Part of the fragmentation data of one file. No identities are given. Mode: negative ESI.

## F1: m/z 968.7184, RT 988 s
(96.9700, 60)
(98.9832, 32)
(122.0595, 36)
(124.8881, 29)
(176.9360, 38)
(182.1768, 29)
(194.9472, 63)
(541.0453, 33)
(554.9301, 35)
(576.8048, 100)
(581.0114, 36)

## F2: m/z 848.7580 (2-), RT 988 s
(176.9356, 10)
(194.9465, 29)
(197.2992, 6)
(374.6444, 7)
(420.8239, 12)
(438.8351, 28)
(456.8459, 100)
(554.8225, 32)
(576.5033, 7)
(718.7440, 15)
(816.7261, 27)
(1302.5817, 9)

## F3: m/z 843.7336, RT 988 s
(78.9587, 21)
(96.9698, 100)
(194.9457, 28)
(216.9294, 35)
(308.0772, 30)
(355.2654, 25)
(420.4450, 23)

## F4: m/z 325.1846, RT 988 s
(91.3158, 2)
(183.0123, 4)
(195.8936, 1)
(325.1846, 100)

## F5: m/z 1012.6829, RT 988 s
(96.9692, 62)
(249.2518, 62)
(288.9436, 55)
(485.2127, 65)
(602.7559, 76)
(620.7721, 100)
(646.7083, 75)
(718.7585, 65)

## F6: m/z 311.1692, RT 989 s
(70.8838, 1)
(149.0976, 2)
(183.0128, 4)
(215.9276, 1)
(311.1691, 100)

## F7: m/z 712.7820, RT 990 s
(78.9586, 13)
(78.9649, 13)
(96.9700, 100)
(123.1261, 13)
(176.9362, 49)
(194.9466, 68)
(287.9331, 15)
(320.7106, 14)
(652.6572, 15)

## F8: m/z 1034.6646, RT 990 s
(87.8859, 42)
(90.9106, 40)
(207.0200, 44)
(668.6835, 66)
(686.6949, 59)
(704.7095, 100)
(740.7314, 71)
(813.8785, 49)

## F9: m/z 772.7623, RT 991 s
(54.9830, 5)
(67.0054, 7)
(70.9572, 6)
(75.9940, 5)
(96.9697, 41)
(139.8628, 6)
(145.9352, 6)
(174.7963, 6)
(176.9363, 41)
(194.9469, 27)
(198.9178, 7)
(318.8763, 9)
(420.8205, 8)
(424.7952, 39)
(442.8072, 100)
(460.8192, 67)
(478.8293, 70)
(522.7734, 26)
(540.7864, 10)
(558.7993, 27)
(576.8052, 24)
(596.1696, 7)

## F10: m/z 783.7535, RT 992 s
(96.9697, 100)
(176.9357, 40)
(194.9464, 47)
(198.9183, 24)
(224.9073, 19)
(365.1677, 20)

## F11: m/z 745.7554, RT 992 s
(96.9696, 100)
(176.9356, 21)
(198.9186, 14)
(202.7612, 11)
(216.9296, 24)
(451.7818, 13)

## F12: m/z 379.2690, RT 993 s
(59.0541, 73)
(76.9174, 76)
(79.8895, 70)
(139.0083, 100)

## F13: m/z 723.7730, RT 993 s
(96.9697, 100)
(176.9365, 52)
(194.9468, 27)
(197.2133, 11)
(296.2993, 11)
(434.8483, 13)
(526.7186, 12)
(641.5898, 13)

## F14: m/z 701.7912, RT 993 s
(87.8929, 20)
(96.9695, 100)
(176.1477, 16)
(176.9364, 36)
(194.9470, 86)
(340.0689, 17)
(553.4143, 16)

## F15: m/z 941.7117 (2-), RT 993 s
(171.0955, 35)
(194.9468, 63)
(198.9176, 100)
(216.1725, 40)
(216.9283, 57)
(293.5210, 44)
(309.7505, 42)
(315.2361, 41)
(358.0282, 48)
(598.7888, 79)
(864.6747, 64)
(992.8668, 60)

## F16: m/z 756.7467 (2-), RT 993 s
(108.4805, 67)
(133.2216, 70)
(157.1351, 66)
(198.9184, 100)
(216.9302, 83)
(223.0891, 71)
(620.3902, 76)

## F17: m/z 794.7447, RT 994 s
(78.9587, 22)
(79.0788, 14)
(96.9697, 100)
(176.9362, 22)
(194.9465, 17)
(195.0403, 14)
(201.1785, 15)
(378.6974, 15)
(442.8047, 29)
(464.7910, 55)
(482.7964, 25)
(526.7437, 95)
(544.7549, 97)
(562.7602, 46)
(580.7791, 72)
(598.7872, 18)
(609.1899, 15)
(729.6456, 17)

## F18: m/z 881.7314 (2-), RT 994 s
(123.7805, 13)
(130.0810, 15)
(155.6264, 15)
(164.2851, 15)
(176.9360, 45)
(194.9464, 51)
(216.9286, 33)
(220.3230, 17)
(258.8489, 19)
(314.6307, 22)
(368.6540, 21)
(587.7967, 30)
(846.6642, 42)
(966.1642, 28)
(980.6432, 100)
(1309.2542, 27)
(1601.4673, 38)

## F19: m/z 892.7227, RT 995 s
(77.0210, 13)
(96.9697, 64)
(139.0569, 14)
(144.1651, 13)
(194.9469, 19)
(216.9280, 19)
(464.7942, 24)
(526.7394, 23)
(544.7549, 100)
(562.7659, 31)
(598.7870, 66)
(766.3447, 20)

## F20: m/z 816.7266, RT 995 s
(78.9586, 22)
(96.9694, 100)
(113.8422, 23)
(566.7435, 43)
(569.2209, 24)
(584.7479, 94)
(602.7589, 30)

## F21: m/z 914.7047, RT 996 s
(67.0851, 21)
(76.0474, 24)
(96.9694, 50)
(104.8754, 21)
(424.3138, 27)
(548.7229, 49)
(566.7376, 100)
(584.7490, 43)
(602.7570, 48)
(620.7709, 33)
(718.7448, 29)
(765.7439, 26)

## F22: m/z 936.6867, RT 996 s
(80.9882, 23)
(96.9699, 26)
(261.1793, 24)
(310.6624, 24)
(367.8627, 26)
(465.0621, 31)
(480.8667, 29)
(668.6854, 100)
(686.7014, 39)
(692.6223, 25)
(692.9869, 27)

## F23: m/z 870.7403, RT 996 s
(96.9696, 100)
(176.9348, 20)
(194.9468, 42)
(216.9294, 23)
(225.8696, 22)
(285.8423, 17)
(414.4242, 21)
(442.8054, 35)
(460.8192, 33)
(478.8308, 39)
(558.7979, 25)
(576.8054, 94)
(787.2054, 26)

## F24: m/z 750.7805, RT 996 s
(71.9638, 5)
(78.9589, 7)
(96.9697, 30)
(129.8882, 6)
(161.0059, 6)
(166.9892, 6)
(169.0536, 6)
(176.9360, 24)
(189.1532, 7)
(194.9467, 24)
(196.9960, 6)
(198.9167, 6)
(216.9287, 24)
(287.7932, 7)
(318.8769, 13)
(336.8875, 7)
(420.8249, 55)
(438.8379, 30)
(456.8459, 100)
(604.2410, 6)
(722.3144, 6)

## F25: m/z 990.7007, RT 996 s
(96.9694, 72)
(116.0347, 17)
(176.9369, 17)
(281.3045, 19)
(454.0571, 21)
(544.7603, 62)
(562.7671, 26)
(595.9959, 21)
(598.7868, 100)
(696.7665, 30)

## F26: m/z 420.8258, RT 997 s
(57.9108, 32)
(80.9648, 100)
(89.9321, 45)
(139.0429, 42)
(215.8322, 40)
(226.1351, 42)
(325.3923, 47)
(342.3320, 46)

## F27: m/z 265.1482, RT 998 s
(96.9601, 28)
(144.9918, 1)
(180.8651, 1)
(265.1480, 100)

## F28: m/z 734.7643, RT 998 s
(78.9586, 32)
(96.9698, 100)
(148.1725, 12)
(176.9357, 24)
(216.9292, 21)
(387.7288, 14)

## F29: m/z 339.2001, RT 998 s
(74.0915, 2)
(78.9589, 4)
(96.9695, 4)
(98.9736, 3)
(132.9796, 2)
(198.9189, 3)
(200.9207, 3)
(276.0733, 3)
(339.2001, 100)

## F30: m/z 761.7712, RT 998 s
(57.0379, 11)
(64.0665, 13)
(87.1143, 13)
(96.9695, 100)
(142.0174, 16)
(176.9361, 27)
(194.9466, 68)
(445.0906, 16)
(488.0592, 14)
(529.1708, 14)

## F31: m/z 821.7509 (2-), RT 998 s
(127.4363, 14)
(130.6197, 15)
(137.7992, 13)
(174.7014, 15)
(176.9362, 55)
(194.9464, 100)
(216.9283, 32)
(260.1137, 23)
(312.7301, 20)
(512.5039, 29)
(714.7546, 27)
(806.6655, 37)
(824.6568, 39)
(860.6874, 96)
(922.6263, 28)
(958.6693, 97)

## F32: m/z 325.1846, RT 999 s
(51.0483, 1)
(82.9739, 1)
(183.0122, 1)
(325.1845, 100)

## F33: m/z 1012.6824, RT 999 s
(96.9699, 95)
(276.7562, 76)
(357.1919, 59)
(566.7415, 64)
(620.7714, 100)
(682.7162, 67)
(718.7488, 79)

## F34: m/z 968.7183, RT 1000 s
(96.9694, 47)
(157.0883, 41)
(160.2042, 44)
(194.9465, 83)
(380.3748, 48)
(442.8081, 50)
(460.8115, 70)
(479.5034, 52)
(538.8430, 59)
(539.5619, 68)
(576.8030, 100)

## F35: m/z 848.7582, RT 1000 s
(59.9555, 19)
(96.9700, 24)
(176.9366, 33)
(194.9466, 92)
(275.1144, 23)
(291.0371, 23)
(420.8304, 25)
(456.8454, 100)

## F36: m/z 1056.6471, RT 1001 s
(128.0362, 75)
(132.0131, 82)
(298.6782, 83)
(619.5140, 100)
(662.7617, 97)
(690.6727, 96)

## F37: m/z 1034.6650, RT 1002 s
(262.9963, 83)
(298.7627, 74)
(442.6917, 75)
(1032.2330, 100)

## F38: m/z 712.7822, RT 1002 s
(78.9586, 13)
(96.0201, 11)
(96.9694, 100)
(176.9363, 46)
(194.9465, 78)
(432.4991, 12)
(562.9264, 14)
(566.4073, 14)
(597.1464, 12)

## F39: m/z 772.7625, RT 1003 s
(53.9250, 5)
(57.0172, 5)
(96.9698, 43)
(156.1759, 6)
(176.9358, 9)
(194.9459, 15)
(216.9287, 13)
(318.8741, 8)
(420.8261, 12)
(424.7978, 40)
(442.8068, 100)
(460.8174, 52)
(478.8300, 72)
(522.7755, 26)
(540.7802, 14)
(558.7953, 26)
(559.9097, 8)
(576.8061, 12)

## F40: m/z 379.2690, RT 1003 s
(51.1887, 75)
(64.6909, 74)
(71.1746, 66)
(83.4319, 65)
(96.0608, 78)
(121.5683, 92)
(247.9971, 100)
(262.6792, 85)
(296.2959, 87)
(311.5664, 82)

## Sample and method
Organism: Homo sapiens
Mass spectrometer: Thermo Q Exactive Orbitrap
Study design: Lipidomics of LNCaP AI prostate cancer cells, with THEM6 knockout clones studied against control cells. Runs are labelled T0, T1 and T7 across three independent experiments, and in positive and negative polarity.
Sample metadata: strain: LNCaP AI; method: negative polarity, reversed-phase C18; material: LNCaP AI cells; extract: butanol-methanol (1:1); chromatography: Reversed phase; Acquity CSH C18 (100 x 2.1mm, 1.7um)
Title: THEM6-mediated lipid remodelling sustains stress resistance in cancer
